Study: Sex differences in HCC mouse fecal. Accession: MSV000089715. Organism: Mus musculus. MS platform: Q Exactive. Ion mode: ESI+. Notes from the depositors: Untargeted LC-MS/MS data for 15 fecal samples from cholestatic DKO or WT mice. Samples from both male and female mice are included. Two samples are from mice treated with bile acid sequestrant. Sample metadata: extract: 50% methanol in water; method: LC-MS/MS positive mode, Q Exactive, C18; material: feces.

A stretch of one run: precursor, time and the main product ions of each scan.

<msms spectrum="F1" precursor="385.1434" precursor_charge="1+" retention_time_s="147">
<mz_values>180.1021 303.1706 124.0758</mz_values>
<intensity_values>1000 316 122</intensity_values>
</msms>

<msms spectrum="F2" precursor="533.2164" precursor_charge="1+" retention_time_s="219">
<mz_values>142.9388 533.2162 413.2670</mz_values>
<intensity_values>1000 201 126</intensity_values>
</msms>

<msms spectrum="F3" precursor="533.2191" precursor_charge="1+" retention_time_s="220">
<mz_values>142.9387 533.2164 413.2675</mz_values>
<intensity_values>1000 192 118</intensity_values>
</msms>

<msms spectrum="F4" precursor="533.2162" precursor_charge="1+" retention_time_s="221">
<mz_values>142.9387 533.2152 413.2666</mz_values>
<intensity_values>1000 201 126</intensity_values>
</msms>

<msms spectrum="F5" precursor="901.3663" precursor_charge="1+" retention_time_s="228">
<mz_values>901.3631 447.2422 465.2519 672.5907 86.0971</mz_values>
<intensity_values>1000 232 173 58 46</intensity_values>
</msms>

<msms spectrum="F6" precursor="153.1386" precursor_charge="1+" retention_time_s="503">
<mz_values>89.0021 153.1388 117.9597 135.9702 98.0074 101.0113 112.0181 140.9755 79.9968 130.0169 100.0142 102.0219 112.0066 92.0061</mz_values>
<intensity_values>1000 547 376 208 206 175 156 127 110 98 93 62 51 45</intensity_values>
</msms>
